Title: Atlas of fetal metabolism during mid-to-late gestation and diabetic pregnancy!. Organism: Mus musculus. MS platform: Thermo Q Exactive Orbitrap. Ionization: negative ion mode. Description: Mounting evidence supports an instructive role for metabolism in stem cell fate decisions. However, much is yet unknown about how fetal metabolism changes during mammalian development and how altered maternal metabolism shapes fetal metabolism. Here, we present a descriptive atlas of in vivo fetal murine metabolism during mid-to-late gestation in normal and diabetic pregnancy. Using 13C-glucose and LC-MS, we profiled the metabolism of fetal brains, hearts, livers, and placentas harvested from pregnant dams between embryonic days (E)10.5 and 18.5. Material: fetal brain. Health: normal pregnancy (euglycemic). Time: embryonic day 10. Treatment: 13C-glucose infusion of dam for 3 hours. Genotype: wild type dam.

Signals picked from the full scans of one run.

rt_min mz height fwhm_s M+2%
10.74 87.007 1.1e5 37 -
10.74 191.027 1.1e5 44 15
10.74 113.014 7.0e4 23 -
10.74 191.025 6.6e4 41 -
10.74 86.031 5.9e4 16 -
10.74 526.907 5.9e4 27 21
10.74 132.028 5.1e4 16 -
10.74 191.030 4.6e4 41 -
10.74 293.996 4.4e4 27 -
10.74 300.949 4.0e4 23 -
10.74 522.938 3.5e4 23 -
10.74 136.013 2.5e4 23 -
10.74 542.927 2.1e4 17 -
10.74 182.929 1.8e4 74 -
10.74 192.029 1.8e4 37 -
10.74 246.976 1.7e4 31 -
10.74 114.018 1.6e4 226 -
10.74 155.008 1.6e4 26 -
10.74 190.997 1.5e4 30 -
10.74 230.985 1.4e4 480 -
10.74 221.181 1.4e4 34 -
10.74 160.023 1.3e4 100 -
10.74 264.159 1.2e4 347 -
10.74 547.933 1.1e4 13 -
10.80 112.010 1.8e5 27 -
10.80 195.032 1.7e5 48 -
10.80 212.988 1.2e5 23 -
10.80 230.998 1.1e5 23 14
10.80 372.969 7.7e4 20 -
10.80 213.000 7.1e4 44 -
10.80 604.066 4.8e4 20 44
10.80 187.023 3.5e4 20 -
10.80 310.965 3.4e4 23 -
10.80 173.034 3.3e4 13 -
10.80 366.024 2.9e4 17 -
10.80 217.014 2.5e4 17 -
10.80 189.039 2.3e4 20 -
10.80 234.982 2.2e4 41 -
10.80 371.972 2.1e4 17 -
10.80 330.951 1.5e4 13 -
10.80 269.211 1.5e4 196 -
10.85 191.011 1.3e5 41 -
10.85 191.048 1.3e5 17 16
10.85 262.055 8.9e4 20 -
10.85 182.955 6.8e4 51 -
10.85 310.977 5.1e4 41 -
10.85 184.967 4.1e4 20 -
10.85 191.038 2.9e4 20 -
10.85 152.034 2.4e4 297 -
10.85 252.980 2.0e4 34 -
10.85 332.959 1.9e4 41 -
10.85 332.946 1.8e4 20 -
10.85 219.050 1.4e4 17 -
10.91 191.089 6.5e4 24 -
10.91 139.997 6.1e4 20 -
10.91 183.028 3.7e4 44 -
10.91 154.964 3.7e4 20 -
10.91 191.000 3.5e4 31 -
10.91 190.946 3.1e4 45 -
10.91 341.997 1.9e4 31 -
10.91 237.024 1.9e4 13 -
10.91 143.011 1.4e4 153 -
10.97 175.023 2.3e5 21 -
10.97 209.008 7.8e4 17 -
10.97 254.912 7.4e4 59 -
10.97 191.054 2.7e4 44 -
10.97 249.144 2.2e4 14 -
10.97 157.013 2.0e4 21 -
10.97 339.990 2.0e4 34 -
10.97 244.045 1.9e4 17 -
10.97 236.172 1.8e4 122 -
10.97 128.070 1.5e4 92 -
10.97 173.044 1.5e4 76 -
10.97 134.924 1.4e4 97 -
10.97 340.993 1.4e4 20 -
10.97 254.874 1.3e4 77 -
11.02 251.468 2.7e5 24 -
11.02 503.942 1.4e5 24 -
11.02 183.003 1.2e5 21 -
11.02 139.013 1.1e5 18 -
11.02 96.958 7.9e4 24 -
11.02 182.987 7.7e4 80 -
11.02 260.474 5.4e4 28 -
11.02 402.009 4.3e4 24 -
11.02 300.456 3.5e4 24 -
11.02 579.951 3.2e4 24 -
11.02 525.923 2.8e4 21 -
11.02 252.467 2.3e4 28 -
11.02 601.933 2.3e4 28 -
11.02 484.984 2.0e4 25 -
11.02 521.954 1.9e4 28 -
11.02 623.899 1.5e4 24 -
11.02 309.082 1.3e4 14 -
11.02 345.007 1.3e4 27 -
11.02 272.971 1.2e4 14 -
11.08 402.053 1.6e5 17 7
11.08 191.045 1.4e5 51 -
11.08 286.067 7.5e4 17 -
11.08 205.033 7.2e4 24 -
11.08 189.123 6.7e4 21 -
11.08 264.974 6.1e4 28 -
11.08 326.059 5.4e4 17 -
11.08 314.904 4.5e4 59 -
11.08 505.944 1.8e4 18 -
11.08 636.033 1.6e4 14 -
11.08 211.105 1.3e4 17 -
11.08 217.034 1.3e4 21 -
11.08 252.038 1.1e4 28 -
11.14 304.059 1.8e5 21 -
11.14 370.018 5.2e4 24 -
11.14 248.022 3.4e4 31 -
11.14 203.018 1.9e4 28 -
11.14 267.005 1.6e4 18 -
11.14 338.047 1.5e4 18 -
11.14 126.029 1.4e4 226 -
11.14 229.058 1.3e4 14 -
11.20 131.081 3.3e5 25 -
11.20 422.085 1.2e5 18 -
11.20 251.040 9.7e4 25 -
11.20 336.886 3.5e4 73 -
11.20 171.073 3.2e4 25 -
11.20 273.022 2.8e4 25 -
11.20 370.998 2.5e4 25 -
11.20 251.027 2.3e4 28 -
11.20 305.046 2.3e4 28 -
11.20 205.049 2.1e4 25 -
11.20 154.997 2.0e4 14 -
11.20 428.014 1.9e4 94 -
11.20 285.153 1.9e4 21 -
11.20 204.032 1.4e4 18 -
11.20 313.014 1.4e4 25 -
11.20 183.101 1.4e4 106 -
11.20 288.995 1.3e4 38 -
11.20 232.901 1.2e4 53 -
11.25 161.007 2.7e5 17 -
11.25 464.095 1.8e5 17 18
11.25 467.105 7.2e4 17 -
11.25 189.072 2.8e4 25 -
11.25 198.014 2.0e4 18 -
11.25 227.069 1.5e4 24 -
11.32 182.954 6.7e4 83 -
11.32 210.003 2.1e4 28 -
11.32 185.044 1.9e4 39 -
11.32 276.894 1.8e4 97 -
11.32 386.032 1.7e4 21 -
11.32 247.045 1.6e4 14 -
11.32 328.057 1.5e4 129 -
11.32 412.880 1.2e4 38 -
11.37 197.008 4.3e4 24 -
11.37 156.893 3.9e4 28 -
11.37 238.909 3.5e4 90 -
11.37 406.032 1.7e4 73 -
11.37 167.052 1.1e4 49 -
11.43 240.869 2.3e5 25 -
11.43 238.869 1.6e5 25 -
11.43 237.870 1.5e5 25 -
11.43 234.871 1.3e5 25 -
11.43 239.870 8.5e4 25 -
11.43 242.871 8.2e4 25 -
11.43 236.869 8.1e4 25 -
11.43 162.892 7.9e4 28 -
11.43 160.891 5.3e4 25 -
11.43 159.892 4.8e4 28 -
11.43 163.997 3.7e4 21 -
11.43 164.894 3.3e4 28 -
11.43 260.891 3.2e4 83 -
11.43 161.892 2.8e4 24 -
11.43 158.891 2.6e4 25 -
11.43 189.003 2.0e4 17 -
11.43 318.846 1.6e4 17 -
11.43 156.028 1.4e4 32 -
11.43 294.903 1.3e4 84 -
11.43 316.846 1.3e4 24 -
11.43 184.936 1.2e4 92 -
11.49 96.958 6.1e4 49 -
11.49 182.991 6.0e4 32 -
11.49 252.923 4.3e4 73 -
11.49 286.012 4.1e4 87 -
11.49 127.013 2.8e4 24 -
11.49 302.050 2.0e4 14 -
11.49 238.896 1.8e4 73 -
11.49 278.889 1.4e4 49 -
11.49 234.925 1.2e4 83 -
11.54 338.987 1.0e5 28 -
11.54 156.003 5.3e4 21 -
11.54 601.007 3.2e4 21 -
11.54 187.119 3.2e4 25 -
11.54 168.989 1.9e4 17 -
11.54 584.040 1.7e4 14 -
11.54 234.912 1.6e4 77 -
11.54 360.969 1.4e4 45 -
11.54 145.948 1.2e4 73 -
11.61 579.024 2.9e5 21 21
11.61 582.033 4.7e4 17 -
11.61 585.044 4.2e4 17 -
11.61 289.008 1.9e4 21 -
11.61 225.002 1.5e4 14 -
11.61 112.013 1.3e4 17 -
11.61 330.038 1.2e4 77 -
11.66 159.112 5.4e4 28 -
